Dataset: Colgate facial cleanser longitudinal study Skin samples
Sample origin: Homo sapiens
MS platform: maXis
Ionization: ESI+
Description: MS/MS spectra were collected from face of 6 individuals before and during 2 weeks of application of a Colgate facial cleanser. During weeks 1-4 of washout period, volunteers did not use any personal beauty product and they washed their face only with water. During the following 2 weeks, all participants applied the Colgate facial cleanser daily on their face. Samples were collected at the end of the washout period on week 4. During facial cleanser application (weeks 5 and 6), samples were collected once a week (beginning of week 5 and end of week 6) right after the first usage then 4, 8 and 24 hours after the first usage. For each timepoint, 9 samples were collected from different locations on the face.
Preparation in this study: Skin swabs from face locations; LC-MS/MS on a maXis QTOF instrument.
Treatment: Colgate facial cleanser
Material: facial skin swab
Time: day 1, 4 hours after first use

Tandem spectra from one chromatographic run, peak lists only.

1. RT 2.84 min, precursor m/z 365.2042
[
mz:121.038 ab:11
mz:123.119 ab:6
mz:143.110 ab:7
mz:167.070 ab:15
mz:173.092 ab:6
mz:186.114 ab:6
mz:345.127 ab:11
mz:347.185 ab:6
mz:363.175 ab:11
mz:365.202 ab:100
]

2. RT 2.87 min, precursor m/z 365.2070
[
mz:99.043 ab:14
mz:121.045 ab:11
mz:126.067 ab:12
mz:131.053 ab:11
mz:167.081 ab:13
mz:331.195 ab:15
mz:347.215 ab:13
mz:349.203 ab:16
mz:363.184 ab:20
mz:365.204 ab:100
]

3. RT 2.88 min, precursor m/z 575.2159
[
mz:113.072 ab:14
mz:159.096 ab:14
mz:195.089 ab:14
mz:235.186 ab:14
mz:250.116 ab:12
mz:287.052 ab:17
mz:295.112 ab:15
mz:323.036 ab:12
mz:387.133 ab:12
mz:575.210 ab:100
]

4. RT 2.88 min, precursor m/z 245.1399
[
mz:97.103 ab:10
mz:125.098 ab:11
mz:151.108 ab:5
mz:155.021 ab:5
mz:160.094 ab:6
mz:189.115 ab:8
mz:202.046 ab:4
mz:227.132 ab:14
mz:228.173 ab:4
mz:245.142 ab:100
]

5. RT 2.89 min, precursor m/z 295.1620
[
mz:125.093 ab:15
mz:127.117 ab:16
mz:167.142 ab:16
mz:176.984 ab:17
mz:234.102 ab:16
mz:253.121 ab:15
mz:259.123 ab:15
mz:277.126 ab:17
mz:279.127 ab:19
mz:295.161 ab:100
]

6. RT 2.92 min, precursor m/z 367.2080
[
mz:164.067 ab:14
mz:168.075 ab:15
mz:206.089 ab:14
mz:235.104 ab:18
mz:250.159 ab:14
mz:285.199 ab:15
mz:349.211 ab:35
mz:365.145 ab:38
mz:365.205 ab:55
mz:367.204 ab:100
]

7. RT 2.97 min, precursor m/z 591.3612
[
mz:89.059 ab:24
mz:177.112 ab:15
mz:181.055 ab:22
mz:248.158 ab:12
mz:250.155 ab:11
mz:267.155 ab:13
mz:309.148 ab:23
mz:341.150 ab:11
mz:415.266 ab:14
mz:591.367 ab:100
]

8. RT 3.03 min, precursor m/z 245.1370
[
mz:97.099 ab:12
mz:125.104 ab:12
mz:126.099 ab:8
mz:158.997 ab:7
mz:189.107 ab:15
mz:198.187 ab:20
mz:199.188 ab:11
mz:227.113 ab:12
mz:229.138 ab:11
mz:245.135 ab:100
]

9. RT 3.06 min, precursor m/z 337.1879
[
mz:100.115 ab:8
mz:133.088 ab:6
mz:139.035 ab:6
mz:139.055 ab:7
mz:235.100 ab:8
mz:319.177 ab:13
mz:320.177 ab:13
mz:335.141 ab:8
mz:335.183 ab:11
mz:337.184 ab:100
]

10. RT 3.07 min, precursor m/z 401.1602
[
mz:167.073 ab:70
mz:217.088 ab:76
mz:247.097 ab:32
mz:315.092 ab:31
mz:330.111 ab:29
mz:331.123 ab:35
mz:351.141 ab:30
mz:371.161 ab:31
mz:383.150 ab:96
mz:401.165 ab:100
]

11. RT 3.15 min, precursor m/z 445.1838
[
mz:97.106 ab:12
mz:141.092 ab:14
mz:249.149 ab:10
mz:265.054 ab:10
mz:318.196 ab:10
mz:333.222 ab:9
mz:355.183 ab:10
mz:411.241 ab:12
mz:443.263 ab:17
mz:445.187 ab:100
]

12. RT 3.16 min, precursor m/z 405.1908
[
mz:108.096 ab:26
mz:167.075 ab:100
mz:187.079 ab:29
mz:197.132 ab:31
mz:255.116 ab:27
mz:260.154 ab:34
mz:263.182 ab:32
mz:283.194 ab:29
mz:327.229 ab:27
mz:405.195 ab:88
]

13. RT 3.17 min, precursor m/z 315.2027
[
mz:149.057 ab:44
mz:169.140 ab:24
mz:184.110 ab:42
mz:191.107 ab:23
mz:237.158 ab:48
mz:251.113 ab:23
mz:255.172 ab:100
mz:256.171 ab:25
mz:279.144 ab:32
mz:281.158 ab:25
]

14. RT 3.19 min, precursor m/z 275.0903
[
mz:107.051 ab:100
mz:108.052 ab:28
mz:133.100 ab:28
mz:149.056 ab:18
mz:151.046 ab:40
mz:156.082 ab:25
mz:169.053 ab:100
mz:241.095 ab:20
mz:248.139 ab:33
mz:257.171 ab:20
]

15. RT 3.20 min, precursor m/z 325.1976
[
mz:109.104 ab:14
mz:135.085 ab:17
mz:167.113 ab:18
mz:181.047 ab:15
mz:189.120 ab:15
mz:209.152 ab:18
mz:285.281 ab:17
mz:323.146 ab:17
mz:323.185 ab:26
mz:325.202 ab:100
]

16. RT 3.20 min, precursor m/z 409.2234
[
mz:95.087 ab:63
mz:129.102 ab:46
mz:211.130 ab:50
mz:234.111 ab:35
mz:263.124 ab:36
mz:293.126 ab:43
mz:303.167 ab:33
mz:391.207 ab:40
mz:406.738 ab:36
mz:407.198 ab:100
]

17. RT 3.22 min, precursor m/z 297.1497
[
mz:133.063 ab:33
mz:212.072 ab:20
mz:219.079 ab:45
mz:219.135 ab:26
mz:241.155 ab:20
mz:257.246 ab:34
mz:258.256 ab:27
mz:279.136 ab:100
mz:280.144 ab:29
mz:297.152 ab:63
]

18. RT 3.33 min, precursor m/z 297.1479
[
mz:131.053 ab:21
mz:177.077 ab:21
mz:199.079 ab:32
mz:211.084 ab:20
mz:226.093 ab:19
mz:237.094 ab:26
mz:279.138 ab:92
mz:280.158 ab:20
mz:295.169 ab:16
mz:297.145 ab:100
]

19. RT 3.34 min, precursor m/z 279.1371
[
mz:98.977 ab:66
mz:109.060 ab:61
mz:159.076 ab:82
mz:184.075 ab:56
mz:201.133 ab:50
mz:205.155 ab:56
mz:243.146 ab:56
mz:256.008 ab:58
mz:260.171 ab:69
mz:263.182 ab:100
]

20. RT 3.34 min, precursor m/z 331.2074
[
mz:86.095 ab:5
mz:123.045 ab:6
mz:149.060 ab:15
mz:167.058 ab:11
mz:206.076 ab:5
mz:211.138 ab:5
mz:216.095 ab:10
mz:315.098 ab:8
mz:329.187 ab:10
mz:331.206 ab:100
]

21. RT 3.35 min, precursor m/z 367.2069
[
mz:251.124 ab:26
mz:265.138 ab:3
mz:291.158 ab:4
mz:293.132 ab:8
mz:309.170 ab:5
mz:349.194 ab:6
mz:351.211 ab:3
mz:365.135 ab:10
mz:365.188 ab:12
mz:367.205 ab:100
]

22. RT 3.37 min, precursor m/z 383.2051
[
mz:175.105 ab:28
mz:180.083 ab:30
mz:184.064 ab:42
mz:227.127 ab:22
mz:236.125 ab:22
mz:239.103 ab:22
mz:345.209 ab:28
mz:381.188 ab:100
mz:381.220 ab:52
mz:381.252 ab:39
]

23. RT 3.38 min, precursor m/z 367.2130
[
mz:123.037 ab:11
mz:251.127 ab:100
mz:252.126 ab:19
mz:265.140 ab:8
mz:291.158 ab:8
mz:293.128 ab:19
mz:309.171 ab:21
mz:349.188 ab:19
mz:365.146 ab:13
mz:365.191 ab:31
]

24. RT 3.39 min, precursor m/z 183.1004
[
mz:77.000 ab:21
mz:89.025 ab:23
mz:93.070 ab:17
mz:97.971 ab:22
mz:155.107 ab:17
mz:156.137 ab:25
mz:159.960 ab:25
mz:161.093 ab:24
mz:176.974 ab:23
mz:183.096 ab:100
]

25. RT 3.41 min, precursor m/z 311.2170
[
mz:107.089 ab:41
mz:119.085 ab:37
mz:169.072 ab:36
mz:170.085 ab:34
mz:175.146 ab:77
mz:187.145 ab:44
mz:250.142 ab:37
mz:275.186 ab:36
mz:293.200 ab:39
mz:309.177 ab:100
]

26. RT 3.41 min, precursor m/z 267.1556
[
mz:108.081 ab:75
mz:131.071 ab:54
mz:156.078 ab:59
mz:191.097 ab:60
mz:191.152 ab:60
mz:233.153 ab:52
mz:248.150 ab:75
mz:248.180 ab:61
mz:249.113 ab:100
mz:249.143 ab:93
]

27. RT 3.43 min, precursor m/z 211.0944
[
mz:84.959 ab:13
mz:105.030 ab:19
mz:107.061 ab:16
mz:149.061 ab:32
mz:150.063 ab:10
mz:153.091 ab:15
mz:162.001 ab:10
mz:175.115 ab:15
mz:202.042 ab:14
mz:211.091 ab:100
]

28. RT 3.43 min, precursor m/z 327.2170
[
mz:95.049 ab:38
mz:99.041 ab:56
mz:127.073 ab:61
mz:151.110 ab:37
mz:177.057 ab:48
mz:193.161 ab:47
mz:197.119 ab:52
mz:205.122 ab:36
mz:309.163 ab:55
mz:327.222 ab:100
]

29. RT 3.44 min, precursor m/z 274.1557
[
mz:106.054 ab:15
mz:123.047 ab:17
mz:189.128 ab:17
mz:199.157 ab:21
mz:230.161 ab:21
mz:240.200 ab:19
mz:257.075 ab:16
mz:257.208 ab:16
mz:258.146 ab:17
mz:274.158 ab:100
]

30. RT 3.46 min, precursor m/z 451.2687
[
mz:184.070 ab:19
mz:195.102 ab:14
mz:197.141 ab:16
mz:312.176 ab:14
mz:319.191 ab:20
mz:397.187 ab:14
mz:433.239 ab:16
mz:449.245 ab:43
mz:449.274 ab:27
mz:451.269 ab:100
]

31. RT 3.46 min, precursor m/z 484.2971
[
mz:156.078 ab:12
mz:207.101 ab:21
mz:438.293 ab:11
mz:467.296 ab:8
mz:468.266 ab:11
mz:469.269 ab:8
mz:481.255 ab:8
mz:482.256 ab:8
mz:482.286 ab:12
mz:484.301 ab:100
]

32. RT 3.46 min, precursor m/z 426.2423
[
mz:99.048 ab:100
mz:101.030 ab:87
mz:176.051 ab:90
mz:189.135 ab:81
mz:198.102 ab:84
mz:241.158 ab:86
mz:271.061 ab:86
mz:283.162 ab:82
mz:307.093 ab:73
mz:407.205 ab:74
]

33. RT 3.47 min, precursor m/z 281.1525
[
mz:107.051 ab:54
mz:117.075 ab:34
mz:147.080 ab:23
mz:155.115 ab:22
mz:161.095 ab:24
mz:186.082 ab:17
mz:187.080 ab:18
mz:187.109 ab:45
mz:265.186 ab:17
mz:281.150 ab:100
]

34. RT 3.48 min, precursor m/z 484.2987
[
mz:121.033 ab:54
mz:245.129 ab:57
mz:271.073 ab:55
mz:303.136 ab:61
mz:332.157 ab:74
mz:449.248 ab:72
mz:466.301 ab:100
mz:481.286 ab:63
mz:482.255 ab:67
mz:482.282 ab:82
]

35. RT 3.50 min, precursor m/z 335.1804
[
mz:97.068 ab:22
mz:107.047 ab:22
mz:122.029 ab:28
mz:125.017 ab:24
mz:161.138 ab:27
mz:193.096 ab:24
mz:215.188 ab:21
mz:261.184 ab:22
mz:333.176 ab:35
mz:335.181 ab:100
]

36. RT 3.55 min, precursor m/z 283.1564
[
mz:125.098 ab:19
mz:180.107 ab:20
mz:183.098 ab:30
mz:223.130 ab:100
mz:235.084 ab:19
mz:243.233 ab:30
mz:249.124 ab:21
mz:266.144 ab:19
mz:267.154 ab:27
mz:283.155 ab:52
]

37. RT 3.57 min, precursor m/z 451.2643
[
mz:209.077 ab:8
mz:311.217 ab:8
mz:313.155 ab:8
mz:336.135 ab:8
mz:391.201 ab:10
mz:433.265 ab:10
mz:435.253 ab:12
mz:449.209 ab:18
mz:449.251 ab:42
mz:451.266 ab:100
]

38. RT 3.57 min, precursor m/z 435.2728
[
mz:151.040 ab:54
mz:173.080 ab:81
mz:181.056 ab:65
mz:194.087 ab:61
mz:218.144 ab:67
mz:265.137 ab:63
mz:373.178 ab:54
mz:419.234 ab:67
mz:433.188 ab:70
mz:433.260 ab:100
]

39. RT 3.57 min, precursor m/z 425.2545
[
mz:95.084 ab:44
mz:123.083 ab:38
mz:125.096 ab:42
mz:139.117 ab:43
mz:189.116 ab:40
mz:261.180 ab:40
mz:265.138 ab:42
mz:343.204 ab:40
mz:410.215 ab:40
mz:423.229 ab:100
]

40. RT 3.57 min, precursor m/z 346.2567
[
mz:82.063 ab:29
mz:155.099 ab:25
mz:211.125 ab:27
mz:233.145 ab:25
mz:273.190 ab:25
mz:303.141 ab:27
mz:310.180 ab:25
mz:311.184 ab:36
mz:329.193 ab:25
mz:346.255 ab:100
]

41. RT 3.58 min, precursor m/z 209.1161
[
mz:95.085 ab:21
mz:105.034 ab:32
mz:110.065 ab:21
mz:133.100 ab:28
mz:135.080 ab:18
mz:137.100 ab:35
mz:149.061 ab:36
mz:151.149 ab:13
mz:192.143 ab:17
mz:209.114 ab:100
]

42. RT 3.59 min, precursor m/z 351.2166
[
mz:125.095 ab:28
mz:129.087 ab:26
mz:202.122 ab:28
mz:213.120 ab:28
mz:220.121 ab:27
mz:306.212 ab:26
mz:332.217 ab:33
mz:335.163 ab:39
mz:349.183 ab:100
mz:349.221 ab:61
]

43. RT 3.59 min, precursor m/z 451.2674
[
mz:167.070 ab:10
mz:177.060 ab:8
mz:177.087 ab:11
mz:325.218 ab:9
mz:356.214 ab:9
mz:433.258 ab:9
mz:449.183 ab:8
mz:449.266 ab:21
mz:449.327 ab:9
mz:451.263 ab:100
]

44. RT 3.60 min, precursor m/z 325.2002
[
mz:82.077 ab:83
mz:153.130 ab:84
mz:165.065 ab:92
mz:171.122 ab:100
mz:187.097 ab:88
mz:249.127 ab:92
mz:267.135 ab:85
mz:289.180 ab:86
mz:307.208 ab:98
mz:309.211 ab:80
]

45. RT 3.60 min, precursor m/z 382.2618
[
mz:153.089 ab:79
mz:158.082 ab:100
mz:171.106 ab:75
mz:199.039 ab:78
mz:209.072 ab:68
mz:233.118 ab:72
mz:325.170 ab:98
mz:364.250 ab:83
mz:366.227 ab:81
mz:380.296 ab:70
]

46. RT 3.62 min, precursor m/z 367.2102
[
mz:165.086 ab:17
mz:167.088 ab:22
mz:215.140 ab:18
mz:227.129 ab:16
mz:249.103 ab:19
mz:251.121 ab:22
mz:333.209 ab:16
mz:349.194 ab:28
mz:365.126 ab:50
mz:365.189 ab:100
]

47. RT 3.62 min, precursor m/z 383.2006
[
mz:123.036 ab:49
mz:127.083 ab:27
mz:168.103 ab:30
mz:183.098 ab:31
mz:205.033 ab:27
mz:215.181 ab:30
mz:229.147 ab:32
mz:352.125 ab:32
mz:381.245 ab:31
mz:383.199 ab:100
]

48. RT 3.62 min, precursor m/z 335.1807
[
mz:130.082 ab:55
mz:159.081 ab:67
mz:179.092 ab:100
mz:186.031 ab:61
mz:189.118 ab:60
mz:193.046 ab:65
mz:194.092 ab:73
mz:281.199 ab:64
mz:328.140 ab:59
mz:333.164 ab:64
]

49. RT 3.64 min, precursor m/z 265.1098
[
mz:145.063 ab:8
mz:173.064 ab:75
mz:174.058 ab:8
mz:190.064 ab:27
mz:205.091 ab:100
mz:217.091 ab:31
mz:223.088 ab:10
mz:235.100 ab:18
mz:247.104 ab:12
mz:265.107 ab:26
]

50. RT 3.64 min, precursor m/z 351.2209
[
mz:153.095 ab:5
mz:184.074 ab:5
mz:193.125 ab:5
mz:209.076 ab:5
mz:292.095 ab:4
mz:293.141 ab:5
mz:332.223 ab:5
mz:349.167 ab:10
mz:349.200 ab:32
mz:351.220 ab:100
]

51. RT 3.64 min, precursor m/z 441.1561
[
mz:123.119 ab:7
mz:126.096 ab:8
mz:137.059 ab:8
mz:205.120 ab:12
mz:210.121 ab:7
mz:257.157 ab:9
mz:337.189 ab:7
mz:439.231 ab:20
mz:439.274 ab:9
mz:441.152 ab:100
]

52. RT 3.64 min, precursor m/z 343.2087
[
mz:105.073 ab:39
mz:121.101 ab:31
mz:163.077 ab:100
mz:177.090 ab:61
mz:181.048 ab:33
mz:195.099 ab:30
mz:221.123 ab:35
mz:233.152 ab:30
mz:324.192 ab:41
mz:341.203 ab:34
]

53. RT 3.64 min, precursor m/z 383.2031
[
mz:135.083 ab:25
mz:170.084 ab:38
mz:213.187 ab:22
mz:265.141 ab:19
mz:267.127 ab:40
mz:326.170 ab:23
mz:347.218 ab:40
mz:367.207 ab:27
mz:381.186 ab:48
mz:383.207 ab:100
]

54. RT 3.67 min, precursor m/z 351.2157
[
mz:120.084 ab:25
mz:147.094 ab:16
mz:169.103 ab:15
mz:189.141 ab:22
mz:211.133 ab:51
mz:271.149 ab:16
mz:317.135 ab:14
mz:333.194 ab:25
mz:349.192 ab:100
mz:349.227 ab:29
]

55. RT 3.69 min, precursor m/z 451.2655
[
mz:167.128 ab:24
mz:173.106 ab:36
mz:177.121 ab:26
mz:217.125 ab:33
mz:240.110 ab:34
mz:251.133 ab:33
mz:273.160 ab:24
mz:415.232 ab:30
mz:433.266 ab:29
mz:449.246 ab:100
]

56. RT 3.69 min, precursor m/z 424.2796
[
mz:119.085 ab:71
mz:167.105 ab:73
mz:183.098 ab:82
mz:225.108 ab:75
mz:231.161 ab:72
mz:384.185 ab:66
mz:388.220 ab:79
mz:391.213 ab:67
mz:405.194 ab:100
mz:407.216 ab:96
]

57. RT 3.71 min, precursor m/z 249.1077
[
mz:99.047 ab:15
mz:120.080 ab:10
mz:152.999 ab:13
mz:180.089 ab:9
mz:185.140 ab:9
mz:189.110 ab:7
mz:219.075 ab:13
mz:233.161 ab:10
mz:233.195 ab:14
mz:249.108 ab:100
]

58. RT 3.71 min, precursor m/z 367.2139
[
mz:99.040 ab:45
mz:117.086 ab:61
mz:151.109 ab:33
mz:165.086 ab:33
mz:167.115 ab:37
mz:175.119 ab:50
mz:349.171 ab:52
mz:365.161 ab:41
mz:365.226 ab:100
mz:367.219 ab:88
]

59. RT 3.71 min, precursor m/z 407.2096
[
mz:162.072 ab:8
mz:171.103 ab:9
mz:181.047 ab:10
mz:181.119 ab:9
mz:251.122 ab:35
mz:311.060 ab:10
mz:373.243 ab:9
mz:391.194 ab:12
mz:405.228 ab:27
mz:407.205 ab:100
]

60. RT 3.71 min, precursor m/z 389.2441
[
mz:129.052 ab:3
mz:166.059 ab:3
mz:181.046 ab:4
mz:277.071 ab:3
mz:283.165 ab:3
mz:337.100 ab:4
mz:353.224 ab:5
mz:371.141 ab:3
mz:373.177 ab:4
mz:389.247 ab:100
]

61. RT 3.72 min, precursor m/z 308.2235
[
mz:83.049 ab:12
mz:91.060 ab:13
mz:126.067 ab:11
mz:165.097 ab:11
mz:178.116 ab:11
mz:179.060 ab:12
mz:179.126 ab:13
mz:272.180 ab:16
mz:290.205 ab:100
mz:291.207 ab:44
]

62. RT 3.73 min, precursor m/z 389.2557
[
mz:105.078 ab:3
mz:163.115 ab:4
mz:168.118 ab:3
mz:190.080 ab:3
mz:246.189 ab:3
mz:309.107 ab:3
mz:317.214 ab:3
mz:333.187 ab:3
mz:351.270 ab:3
mz:389.255 ab:100
]

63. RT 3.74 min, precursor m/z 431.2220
[
mz:107.074 ab:53
mz:137.062 ab:42
mz:147.031 ab:43
mz:173.108 ab:61
mz:181.126 ab:43
mz:217.159 ab:51
mz:253.060 ab:51
mz:377.273 ab:57
mz:379.265 ab:100
mz:388.258 ab:43
]

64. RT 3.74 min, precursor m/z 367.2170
[
mz:117.070 ab:22
mz:117.096 ab:95
mz:149.102 ab:50
mz:175.142 ab:45
mz:233.155 ab:25
mz:234.188 ab:27
mz:349.228 ab:27
mz:365.120 ab:27
mz:365.210 ab:70
mz:367.220 ab:100
]

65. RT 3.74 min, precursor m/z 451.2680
[
mz:139.116 ab:12
mz:173.120 ab:15
mz:245.135 ab:16
mz:293.216 ab:9
mz:299.092 ab:23
mz:431.232 ab:8
mz:433.242 ab:12
mz:449.211 ab:13
mz:449.251 ab:36
mz:451.262 ab:100
]

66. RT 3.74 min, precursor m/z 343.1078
[
mz:81.039 ab:19
mz:163.076 ab:40
mz:181.050 ab:100
mz:199.059 ab:18
mz:240.157 ab:41
mz:265.087 ab:16
mz:291.189 ab:25
mz:305.184 ab:19
mz:325.200 ab:17
mz:327.178 ab:16
]

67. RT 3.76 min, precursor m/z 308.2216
[
mz:137.131 ab:66
mz:163.115 ab:97
mz:163.149 ab:68
mz:165.089 ab:86
mz:192.137 ab:93
mz:285.073 ab:67
mz:290.198 ab:69
mz:290.231 ab:100
mz:291.197 ab:88
mz:306.124 ab:64
]

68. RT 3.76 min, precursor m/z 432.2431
[
mz:161.099 ab:48
mz:167.065 ab:60
mz:207.173 ab:41
mz:241.110 ab:41
mz:245.136 ab:81
mz:292.139 ab:42
mz:295.156 ab:46
mz:395.269 ab:43
mz:415.216 ab:45
mz:432.241 ab:100
]

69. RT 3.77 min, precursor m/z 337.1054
[
mz:123.080 ab:17
mz:140.065 ab:12
mz:196.131 ab:10
mz:246.067 ab:10
mz:317.207 ab:10
mz:318.213 ab:10
mz:321.194 ab:12
mz:335.155 ab:26
mz:335.183 ab:100
mz:335.223 ab:26
]

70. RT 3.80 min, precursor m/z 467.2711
[
mz:139.049 ab:33
mz:165.093 ab:10
mz:181.122 ab:12
mz:265.141 ab:14
mz:283.159 ab:10
mz:407.208 ab:10
mz:423.281 ab:13
mz:449.267 ab:13
mz:465.256 ab:72
mz:467.273 ab:100
]

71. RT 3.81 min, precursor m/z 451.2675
[
mz:125.098 ab:8
mz:184.070 ab:13
mz:251.130 ab:10
mz:265.144 ab:9
mz:335.199 ab:9
mz:367.121 ab:9
mz:393.220 ab:8
mz:449.206 ab:10
mz:449.252 ab:26
mz:451.265 ab:100
]

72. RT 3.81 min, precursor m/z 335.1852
[
mz:95.048 ab:14
mz:151.066 ab:11
mz:219.172 ab:12
mz:261.040 ab:11
mz:272.162 ab:12
mz:281.150 ab:13
mz:290.174 ab:13
mz:303.126 ab:16
mz:333.164 ab:18
mz:335.188 ab:100
]

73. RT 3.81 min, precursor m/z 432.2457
[
mz:153.060 ab:16
mz:199.148 ab:17
mz:240.108 ab:24
mz:245.116 ab:16
mz:323.216 ab:16
mz:395.234 ab:17
mz:413.258 ab:17
mz:414.226 ab:21
mz:415.252 ab:22
mz:432.245 ab:100
]

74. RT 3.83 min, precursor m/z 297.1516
[
mz:95.089 ab:21
mz:96.055 ab:29
mz:209.117 ab:26
mz:211.075 ab:23
mz:223.087 ab:35
mz:237.084 ab:35
mz:239.242 ab:20
mz:279.135 ab:71
mz:295.172 ab:25
mz:297.151 ab:100
]

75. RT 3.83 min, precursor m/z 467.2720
[
mz:139.050 ab:15
mz:159.077 ab:7
mz:213.173 ab:7
mz:251.124 ab:9
mz:275.085 ab:7
mz:291.193 ab:9
mz:339.112 ab:7
mz:351.178 ab:7
mz:465.239 ab:33
mz:467.275 ab:100
]

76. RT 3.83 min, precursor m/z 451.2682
[
mz:159.074 ab:11
mz:203.082 ab:12
mz:235.096 ab:17
mz:245.136 ab:21
mz:309.163 ab:16
mz:335.175 ab:13
mz:431.239 ab:11
mz:433.259 ab:12
mz:449.261 ab:47
mz:451.263 ab:100
]

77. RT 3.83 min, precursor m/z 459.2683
[
mz:154.122 ab:41
mz:237.129 ab:23
mz:245.135 ab:78
mz:358.160 ab:24
mz:416.254 ab:100
mz:416.301 ab:22
mz:417.277 ab:31
mz:441.255 ab:50
mz:442.263 ab:21
mz:459.272 ab:63
]

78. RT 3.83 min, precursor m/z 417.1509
[
mz:123.083 ab:30
mz:167.072 ab:51
mz:181.051 ab:100
mz:191.073 ab:70
mz:235.095 ab:37
mz:266.151 ab:28
mz:369.136 ab:29
mz:383.206 ab:35
mz:385.128 ab:35
mz:417.152 ab:48
]

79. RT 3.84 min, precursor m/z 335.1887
[
mz:97.069 ab:58
mz:99.048 ab:58
mz:137.095 ab:66
mz:163.108 ab:59
mz:167.155 ab:76
mz:176.073 ab:85
mz:213.161 ab:64
mz:287.059 ab:56
mz:288.145 ab:65
mz:333.089 ab:100
]

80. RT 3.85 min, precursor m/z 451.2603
[
mz:121.037 ab:12
mz:191.105 ab:9
mz:223.133 ab:9
mz:249.092 ab:9
mz:291.174 ab:12
mz:293.209 ab:9
mz:335.178 ab:10
mz:449.209 ab:10
mz:449.256 ab:41
mz:451.264 ab:100
]

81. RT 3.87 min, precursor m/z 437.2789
[
mz:113.098 ab:12
mz:141.061 ab:13
mz:159.110 ab:9
mz:228.128 ab:9
mz:231.084 ab:12
mz:419.285 ab:10
mz:435.221 ab:41
mz:435.260 ab:47
mz:435.312 ab:17
mz:437.280 ab:100
]

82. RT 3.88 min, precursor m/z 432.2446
[
mz:93.067 ab:100
mz:173.140 ab:59
mz:191.071 ab:79
mz:209.083 ab:59
mz:227.116 ab:86
mz:245.149 ab:52
mz:305.180 ab:55
mz:315.069 ab:54
mz:397.267 ab:76
mz:397.339 ab:61
]

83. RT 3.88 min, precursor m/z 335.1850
[
mz:96.043 ab:71
mz:150.060 ab:79
mz:163.122 ab:94
mz:167.084 ab:100
mz:183.059 ab:81
mz:223.051 ab:71
mz:253.084 ab:79
mz:318.168 ab:76
mz:333.187 ab:82
mz:333.218 ab:72
]

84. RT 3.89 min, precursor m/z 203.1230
[
mz:95.075 ab:3
mz:97.103 ab:4
mz:111.074 ab:6
mz:125.096 ab:9
mz:153.088 ab:5
mz:157.115 ab:15
mz:171.114 ab:3
mz:172.098 ab:3
mz:185.108 ab:11
mz:203.121 ab:100
]

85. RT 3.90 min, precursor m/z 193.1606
[
mz:119.086 ab:17
mz:133.093 ab:32
mz:135.115 ab:55
mz:161.058 ab:48
mz:166.942 ab:17
mz:170.988 ab:20
mz:175.103 ab:22
mz:175.148 ab:93
mz:176.154 ab:36
mz:193.160 ab:100
]

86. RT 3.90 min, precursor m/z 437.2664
[
mz:185.115 ab:22
mz:189.059 ab:21
mz:245.137 ab:20
mz:323.054 ab:20
mz:417.210 ab:24
mz:419.227 ab:29
mz:419.285 ab:23
mz:435.220 ab:99
mz:435.257 ab:100
mz:435.325 ab:24
]

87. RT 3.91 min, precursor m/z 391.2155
[
mz:199.105 ab:41
mz:203.124 ab:79
mz:211.129 ab:41
mz:227.123 ab:64
mz:231.119 ab:54
mz:245.134 ab:58
mz:261.179 ab:45
mz:373.212 ab:100
mz:389.185 ab:69
mz:389.223 ab:78
]

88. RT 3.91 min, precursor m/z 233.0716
[
mz:99.078 ab:7
mz:154.992 ab:8
mz:156.081 ab:10
mz:176.116 ab:5
mz:194.040 ab:7
mz:217.107 ab:8
mz:233.073 ab:100
]

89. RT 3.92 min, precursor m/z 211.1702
[
mz:93.067 ab:41
mz:99.040 ab:57
mz:105.029 ab:42
mz:119.082 ab:36
mz:133.089 ab:36
mz:135.111 ab:71
mz:149.052 ab:39
mz:175.144 ab:100
mz:193.137 ab:50
mz:193.155 ab:45
]

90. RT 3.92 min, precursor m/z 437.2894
[
mz:174.139 ab:5
mz:177.058 ab:9
mz:183.098 ab:5
mz:273.167 ab:6
mz:341.244 ab:5
mz:369.222 ab:5
mz:377.239 ab:5
mz:435.230 ab:20
mz:435.263 ab:23
mz:437.289 ab:100
]

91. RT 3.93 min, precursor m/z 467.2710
[
mz:152.094 ab:8
mz:165.092 ab:9
mz:197.077 ab:8
mz:211.142 ab:9
mz:251.128 ab:10
mz:309.161 ab:9
mz:447.248 ab:11
mz:449.267 ab:8
mz:465.259 ab:51
mz:467.269 ab:100
]

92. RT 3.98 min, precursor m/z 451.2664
[
mz:93.060 ab:25
mz:101.060 ab:25
mz:155.109 ab:25
mz:156.077 ab:25
mz:209.080 ab:34
mz:217.123 ab:36
mz:301.149 ab:29
mz:351.169 ab:29
mz:406.321 ab:24
mz:449.238 ab:100
]

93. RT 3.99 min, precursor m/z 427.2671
[
mz:173.097 ab:7
mz:173.137 ab:5
mz:179.104 ab:7
mz:213.113 ab:6
mz:391.214 ab:10
mz:393.268 ab:6
mz:409.163 ab:6
mz:425.245 ab:10
mz:425.262 ab:10
mz:427.268 ab:100
]

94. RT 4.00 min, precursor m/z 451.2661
[
mz:189.115 ab:7
mz:218.153 ab:7
mz:251.128 ab:10
mz:279.162 ab:8
mz:309.174 ab:7
mz:417.300 ab:7
mz:431.266 ab:11
mz:432.264 ab:10
mz:449.253 ab:44
mz:451.270 ab:100
]

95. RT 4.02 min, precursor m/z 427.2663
[
mz:107.087 ab:13
mz:161.059 ab:16
mz:173.061 ab:15
mz:182.115 ab:13
mz:193.124 ab:14
mz:203.180 ab:14
mz:235.100 ab:13
mz:391.285 ab:13
mz:425.246 ab:21
mz:427.267 ab:100
]

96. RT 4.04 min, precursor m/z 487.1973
[
mz:153.059 ab:5
mz:165.096 ab:4
mz:178.059 ab:4
mz:191.072 ab:6
mz:213.082 ab:5
mz:231.098 ab:4
mz:261.109 ab:28
mz:271.096 ab:4
mz:325.144 ab:100
mz:326.147 ab:28
]

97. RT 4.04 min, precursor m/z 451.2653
[
mz:167.110 ab:8
mz:171.105 ab:8
mz:209.077 ab:7
mz:225.112 ab:7
mz:309.155 ab:7
mz:335.181 ab:32
mz:350.209 ab:7
mz:393.237 ab:14
mz:449.255 ab:23
mz:451.267 ab:100
]

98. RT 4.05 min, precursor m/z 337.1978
[
mz:125.099 ab:13
mz:127.114 ab:10
mz:187.158 ab:9
mz:237.139 ab:8
mz:293.150 ab:8
mz:319.172 ab:19
mz:321.170 ab:11
mz:335.227 ab:15
mz:335.279 ab:11
mz:337.202 ab:100
]

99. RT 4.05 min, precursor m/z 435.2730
[
mz:167.075 ab:10
mz:183.101 ab:4
mz:231.131 ab:11
mz:245.133 ab:5
mz:341.210 ab:4
mz:377.232 ab:5
mz:387.210 ab:4
mz:417.254 ab:10
mz:433.244 ab:11
mz:435.272 ab:100
]

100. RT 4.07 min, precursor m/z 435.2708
[
mz:107.086 ab:5
mz:231.122 ab:9
mz:245.145 ab:6
mz:289.193 ab:6
mz:401.213 ab:13
mz:417.254 ab:6
mz:418.265 ab:6
mz:433.209 ab:6
mz:433.263 ab:10
mz:435.267 ab:100
]
